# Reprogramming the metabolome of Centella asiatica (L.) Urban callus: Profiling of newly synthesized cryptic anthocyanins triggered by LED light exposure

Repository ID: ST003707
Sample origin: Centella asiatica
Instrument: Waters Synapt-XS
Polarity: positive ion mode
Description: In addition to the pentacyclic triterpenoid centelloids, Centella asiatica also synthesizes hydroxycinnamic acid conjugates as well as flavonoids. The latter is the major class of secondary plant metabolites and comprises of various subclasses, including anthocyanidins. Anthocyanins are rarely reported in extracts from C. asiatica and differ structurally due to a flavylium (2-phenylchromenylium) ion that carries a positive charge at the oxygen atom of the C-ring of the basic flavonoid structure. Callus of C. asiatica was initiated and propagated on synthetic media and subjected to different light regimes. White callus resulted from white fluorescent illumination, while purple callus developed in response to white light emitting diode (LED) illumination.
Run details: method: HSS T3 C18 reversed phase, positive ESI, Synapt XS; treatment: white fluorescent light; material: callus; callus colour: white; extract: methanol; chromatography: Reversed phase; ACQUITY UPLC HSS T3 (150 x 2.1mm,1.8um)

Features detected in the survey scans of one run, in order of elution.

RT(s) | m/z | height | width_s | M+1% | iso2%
1079 | 231.148 | 3.8e2 | 1 | - | -
1079 | 189.130 | 3.5e2 | 1 | - | -
1079 | 329.250 | 3.5e2 | 1 | - | -
1079 | 185.643 | 3.5e2 | 2 | - | -
1079 | 429.274 | 2.7e2 | 1 | - | -
1079 | 257.171 | 2.2e2 | 1 | - | -
1079 | 734.537 | 2.0e2 | 1 | - | -
1079 | 182.157 | 4.1e2 | 1 | - | -
1079 | 731.532 | 3.6e2 | 1 | - | -
1079 | 704.580 | 3.5e2 | 1 | 53 | -
1080 | 704.593 | 4.0e2 | 2 | 45 | -
1080 | 728.592 | 3.4e2 | 2 | - | -
1080 | 229.165 | 1.9e2 | 1 | - | -
1080 | 175.134 | 6.0e2 | 1 | - | -
1080 | 192.080 | 6.0e2 | 2 | - | -
1080 | 217.128 | 3.4e2 | 2 | - | -
1080 | 190.997 | 2.5e2 | 3 | - | -
1080 | 749.506 | 2.0e2 | 2 | 51 | -
1080 | 177.131 | 1.9e2 | 1 | - | -
1080 | 599.556 | 4.3e2 | 3 | 41 | -
1080 | 223.035 | 4.0e2 | 2 | - | -
1080 | 125.997 | 3.4e2 | 2 | - | -
1080 | 711.556 | 3.1e2 | 3 | - | -
1080 | 152.050 | 2.1e2 | 1 | - | -
1080 | 383.768 | 2.0e2 | 1 | - | -
1080 | 182.004 | 6.3e2 | 2 | - | -
1080 | 183.002 | 5.9e2 | 2 | - | -
1080 | 207.037 | 3.8e2 | 1 | - | -
1080 | 219.005 | 3.4e2 | 5 | - | -
1080 | 184.016 | 3.2e2 | 3 | - | -
1080 | 404.287 | 3.2e2 | 1 | 58 | -
1080 | 687.555 | 3.2e2 | 3 | - | -
1080 | 209.124 | 3.1e2 | 1 | - | -
1080 | 140.000 | 2.6e2 | 1 | - | -
1080 | 725.515 | 2.5e2 | 1 | - | -
1080 | 181.031 | 2.5e2 | 2 | - | -
1081 | 243.025 | 5.1e2 | 1 | - | -
1081 | 224.010 | 3.4e2 | 5 | - | -
1081 | 260.033 | 4.2e2 | 3 | - | -
1082 | 229.160 | 2.7e2 | 6 | - | -
